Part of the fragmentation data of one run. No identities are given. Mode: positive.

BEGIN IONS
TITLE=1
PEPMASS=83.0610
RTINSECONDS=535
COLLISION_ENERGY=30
55.0298 1
56.0502 5
83.0610 100
END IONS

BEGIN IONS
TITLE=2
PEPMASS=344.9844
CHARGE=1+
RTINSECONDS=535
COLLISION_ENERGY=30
104.9928 100
180.9784 4
262.9814 19
END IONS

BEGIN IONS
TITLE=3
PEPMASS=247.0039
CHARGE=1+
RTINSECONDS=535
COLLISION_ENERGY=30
82.9455 2
104.9927 100
124.0871 12
END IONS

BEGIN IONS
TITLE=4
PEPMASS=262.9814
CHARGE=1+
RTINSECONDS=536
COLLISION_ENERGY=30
104.9928 100
END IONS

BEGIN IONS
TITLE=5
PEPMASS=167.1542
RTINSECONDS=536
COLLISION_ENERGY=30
84.9958 1
103.0063 4
121.0167 10
121.0843 1
126.0220 13
139.0271 2
143.0356 1
144.0326 45
162.0430 7
167.1543 100
END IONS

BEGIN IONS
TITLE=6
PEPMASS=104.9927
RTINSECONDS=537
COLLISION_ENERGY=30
50.1910 76
61.0849 100
64.7068 75
77.0309 97
79.1293 92
END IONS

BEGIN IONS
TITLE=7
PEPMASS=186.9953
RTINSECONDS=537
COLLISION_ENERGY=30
104.9928 100
END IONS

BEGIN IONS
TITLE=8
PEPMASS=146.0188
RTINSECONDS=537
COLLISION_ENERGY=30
51.1463 88
52.5337 87
52.5363 78
64.8062 73
65.6004 73
65.8323 78
67.2662 71
80.6700 95
83.2531 80
84.0811 100
142.6964 78
END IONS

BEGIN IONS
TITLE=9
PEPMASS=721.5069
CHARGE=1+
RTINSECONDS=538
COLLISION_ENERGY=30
59.0612 100
END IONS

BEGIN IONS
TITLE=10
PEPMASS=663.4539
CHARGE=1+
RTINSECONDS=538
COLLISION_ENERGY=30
57.0706 3
383.1408 8
439.2036 43
495.2662 100
551.3289 14
END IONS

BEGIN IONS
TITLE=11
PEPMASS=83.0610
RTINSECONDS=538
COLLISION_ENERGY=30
56.0502 4
83.0609 100
END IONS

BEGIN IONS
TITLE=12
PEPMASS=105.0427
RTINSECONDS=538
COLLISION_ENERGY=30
52.3986 41
59.0158 47
61.0847 100
61.3179 46
65.1998 43
67.4984 41
69.1681 43
74.8145 43
END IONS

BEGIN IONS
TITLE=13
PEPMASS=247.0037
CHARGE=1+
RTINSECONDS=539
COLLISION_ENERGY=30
82.9455 2
104.9927 100
124.0871 11
END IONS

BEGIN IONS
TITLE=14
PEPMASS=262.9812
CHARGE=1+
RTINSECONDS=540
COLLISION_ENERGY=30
104.9928 100
END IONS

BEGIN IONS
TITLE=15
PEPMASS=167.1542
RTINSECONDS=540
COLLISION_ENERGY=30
84.9958 1
103.0063 4
121.0167 10
121.0842 1
126.0220 13
139.0271 2
143.0355 1
144.0326 45
162.0430 7
167.1543 100
END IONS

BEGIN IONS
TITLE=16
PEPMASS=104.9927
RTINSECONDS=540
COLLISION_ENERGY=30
60.0815 96
88.1146 100
89.9967 98
END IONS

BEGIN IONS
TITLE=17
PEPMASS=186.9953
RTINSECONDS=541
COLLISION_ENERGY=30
104.9928 100
END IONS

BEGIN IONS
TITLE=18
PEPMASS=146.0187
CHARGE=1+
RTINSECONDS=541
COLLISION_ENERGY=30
58.0658 100
72.8935 46
84.0813 59
117.0157 57
138.0293 47
END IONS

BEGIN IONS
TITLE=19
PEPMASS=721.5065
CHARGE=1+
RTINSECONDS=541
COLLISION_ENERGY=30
59.0611 100
END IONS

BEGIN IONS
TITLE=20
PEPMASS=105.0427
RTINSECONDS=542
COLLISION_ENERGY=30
59.7920 51
61.0848 100
68.7126 52
74.6829 63
81.3591 54
END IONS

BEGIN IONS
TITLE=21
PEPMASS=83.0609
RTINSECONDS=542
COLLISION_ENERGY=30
56.0502 5
83.0610 100
END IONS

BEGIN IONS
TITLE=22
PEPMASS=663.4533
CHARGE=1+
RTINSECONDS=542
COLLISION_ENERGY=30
57.0706 3
383.1406 9
439.2033 43
495.2660 100
551.3285 13
END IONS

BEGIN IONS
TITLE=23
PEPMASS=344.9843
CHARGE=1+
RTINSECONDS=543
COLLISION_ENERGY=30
104.9928 100
180.9784 4
262.9814 20
END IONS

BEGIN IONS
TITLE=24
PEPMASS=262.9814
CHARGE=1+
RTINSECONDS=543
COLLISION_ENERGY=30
104.9928 100
END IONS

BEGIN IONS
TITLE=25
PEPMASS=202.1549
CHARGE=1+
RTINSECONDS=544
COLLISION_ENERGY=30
144.1020 100
END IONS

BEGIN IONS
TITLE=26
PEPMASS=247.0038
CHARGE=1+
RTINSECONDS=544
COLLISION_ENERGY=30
82.9455 2
104.9927 100
124.0871 12
162.0137 5
END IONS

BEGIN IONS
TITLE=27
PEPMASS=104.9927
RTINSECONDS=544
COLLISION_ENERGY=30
51.5956 90
57.8190 86
60.3640 86
67.7077 83
68.4124 88
74.8990 78
88.4078 99
92.0926 85
93.5208 100
END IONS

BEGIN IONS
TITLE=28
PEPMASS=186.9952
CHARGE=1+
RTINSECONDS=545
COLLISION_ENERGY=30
104.9928 100
END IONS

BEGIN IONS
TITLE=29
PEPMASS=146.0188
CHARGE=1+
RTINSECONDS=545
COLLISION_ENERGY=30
58.0659 78
77.0882 69
84.0812 100
84.9146 92
91.8574 74
127.9547 78
END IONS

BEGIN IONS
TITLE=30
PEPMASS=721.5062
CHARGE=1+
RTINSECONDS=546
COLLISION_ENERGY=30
59.0611 100
END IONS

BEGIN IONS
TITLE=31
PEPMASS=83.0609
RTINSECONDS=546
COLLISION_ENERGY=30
55.0298 1
56.0502 4
83.0610 100
END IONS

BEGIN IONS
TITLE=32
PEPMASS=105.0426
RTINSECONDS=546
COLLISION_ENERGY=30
50.2804 49
50.3499 34
53.2505 41
57.6005 38
61.0849 100
66.1531 43
67.6463 44
END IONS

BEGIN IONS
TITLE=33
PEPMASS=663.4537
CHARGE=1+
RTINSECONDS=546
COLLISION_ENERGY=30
57.0706 3
383.1403 9
439.2030 44
495.2656 100
551.3280 14
END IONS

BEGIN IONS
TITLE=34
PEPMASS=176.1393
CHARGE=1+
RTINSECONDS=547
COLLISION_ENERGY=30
118.0866 100
END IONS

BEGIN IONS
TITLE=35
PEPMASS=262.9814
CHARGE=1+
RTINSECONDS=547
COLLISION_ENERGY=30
104.9928 100
143.0190 3
161.0296 3
END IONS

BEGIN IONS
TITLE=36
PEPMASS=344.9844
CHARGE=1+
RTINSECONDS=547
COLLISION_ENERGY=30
104.9928 100
180.9783 4
262.9814 18
END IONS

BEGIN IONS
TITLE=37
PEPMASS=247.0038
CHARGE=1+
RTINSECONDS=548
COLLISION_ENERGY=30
82.9455 2
104.9927 100
124.0871 14
END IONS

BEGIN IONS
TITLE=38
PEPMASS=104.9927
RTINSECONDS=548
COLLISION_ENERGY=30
60.0814 100
61.0848 90
62.9226 50
85.8878 55
END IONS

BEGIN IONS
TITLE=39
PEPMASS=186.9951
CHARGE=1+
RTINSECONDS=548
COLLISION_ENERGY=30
104.9928 100
END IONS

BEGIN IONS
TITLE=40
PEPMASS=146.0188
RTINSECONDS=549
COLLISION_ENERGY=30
82.9439 95
114.9343 95
133.1154 100
END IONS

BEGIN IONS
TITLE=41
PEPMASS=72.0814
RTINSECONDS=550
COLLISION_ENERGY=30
53.0393 3
55.0550 100
56.0502 5
57.0580 30
72.0815 77
END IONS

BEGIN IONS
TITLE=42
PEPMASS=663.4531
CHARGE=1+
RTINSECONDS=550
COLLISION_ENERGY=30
57.0706 3
383.1405 8
439.2033 41
495.2660 100
551.3284 14
END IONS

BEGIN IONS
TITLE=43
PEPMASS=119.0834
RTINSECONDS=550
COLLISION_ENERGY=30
58.0658 46
59.0692 69
59.0737 68
60.0770 100
END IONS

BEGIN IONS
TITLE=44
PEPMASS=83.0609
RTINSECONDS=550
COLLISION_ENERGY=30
55.0549 1
56.0503 5
83.0610 100
END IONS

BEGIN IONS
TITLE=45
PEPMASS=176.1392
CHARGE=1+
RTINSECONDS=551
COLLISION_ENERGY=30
118.0866 100
END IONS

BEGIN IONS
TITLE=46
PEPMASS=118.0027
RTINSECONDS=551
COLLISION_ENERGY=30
58.0658 66
59.0737 100
END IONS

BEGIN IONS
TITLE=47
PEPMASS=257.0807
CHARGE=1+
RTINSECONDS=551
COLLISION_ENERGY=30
140.0683 100
END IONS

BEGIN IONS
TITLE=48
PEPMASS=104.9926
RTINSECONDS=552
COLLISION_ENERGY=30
58.0659 6
59.0692 12
60.0815 71
61.0848 100
END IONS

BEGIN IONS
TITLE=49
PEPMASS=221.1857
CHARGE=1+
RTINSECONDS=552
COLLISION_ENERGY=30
104.1075 100
END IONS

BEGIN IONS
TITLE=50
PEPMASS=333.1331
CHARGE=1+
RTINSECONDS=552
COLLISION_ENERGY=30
74.0971 34
216.0543 100
234.0648 19
257.0807 24
259.0963 4
277.1069 5
307.1537 5
333.1330 35
END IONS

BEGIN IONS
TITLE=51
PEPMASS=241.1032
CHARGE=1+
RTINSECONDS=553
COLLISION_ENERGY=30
74.0970 3
78.9561 3
118.0864 4
176.0947 2
196.9958 2
201.0783 3
202.0738 100
219.0886 2
220.0841 55
END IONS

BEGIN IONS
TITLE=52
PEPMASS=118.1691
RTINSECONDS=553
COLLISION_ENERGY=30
58.0658 71
59.0737 100
END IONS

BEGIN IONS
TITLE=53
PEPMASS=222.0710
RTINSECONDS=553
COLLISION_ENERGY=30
98.9758 42
104.1074 100
105.1107 89
116.9861 14
140.0019 20
140.0682 65
158.0124 7
180.9783 3
181.0285 3
END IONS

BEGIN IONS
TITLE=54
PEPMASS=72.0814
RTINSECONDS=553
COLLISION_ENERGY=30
53.0393 3
55.0550 100
56.0502 5
57.0581 30
72.0815 64
END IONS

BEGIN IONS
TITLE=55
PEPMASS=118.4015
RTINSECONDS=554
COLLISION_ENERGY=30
58.0659 71
59.0737 100
60.0770 3
END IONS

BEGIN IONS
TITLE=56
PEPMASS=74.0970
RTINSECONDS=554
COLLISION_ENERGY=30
56.0502 2
57.0342 1
58.0659 22
59.0737 21
74.0971 100
END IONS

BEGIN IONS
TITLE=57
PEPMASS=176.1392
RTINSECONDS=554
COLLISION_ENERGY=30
118.0866 100
END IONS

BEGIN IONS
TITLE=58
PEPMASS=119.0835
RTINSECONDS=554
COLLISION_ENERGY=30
58.0658 54
59.0692 63
59.0737 70
60.0770 100
73.0847 4
END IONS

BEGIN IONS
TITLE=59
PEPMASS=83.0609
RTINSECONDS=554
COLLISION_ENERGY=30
55.0550 1
56.0502 5
71.8390 1
83.0610 100
END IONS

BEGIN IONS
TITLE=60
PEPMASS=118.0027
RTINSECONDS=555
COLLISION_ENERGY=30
58.0659 71
59.0737 100
72.0815 4
END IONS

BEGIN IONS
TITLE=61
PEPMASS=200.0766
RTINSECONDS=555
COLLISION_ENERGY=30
74.0971 11
98.9758 34
114.9830 49
116.9862 15
132.9934 10
134.9966 5
135.9566 17
140.0019 11
140.0683 6
140.9856 3
153.9671 22
156.0092 14
156.0868 4
158.0125 6
158.0663 3
158.9725 86
174.0977 4
176.0769 6
176.9831 84
181.0285 4
197.1133 3
200.0768 100
END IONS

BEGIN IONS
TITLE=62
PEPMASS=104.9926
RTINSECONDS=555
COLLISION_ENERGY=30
58.0659 6
59.0692 11
59.0737 3
60.0815 69
61.0849 100
END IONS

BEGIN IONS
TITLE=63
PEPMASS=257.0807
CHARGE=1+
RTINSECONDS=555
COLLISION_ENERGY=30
140.0683 100
216.0544 3
END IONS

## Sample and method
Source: Mus musculus
Mass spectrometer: Thermo Q Exactive HF-X Orbitrap
Treatment: fasting 18 h
Material: Liver
Method: HILIC positive mode
Extract: acetonitrile/methanol/water 4/4/2
Genotype: hepatic Pptc7 knockout
Sample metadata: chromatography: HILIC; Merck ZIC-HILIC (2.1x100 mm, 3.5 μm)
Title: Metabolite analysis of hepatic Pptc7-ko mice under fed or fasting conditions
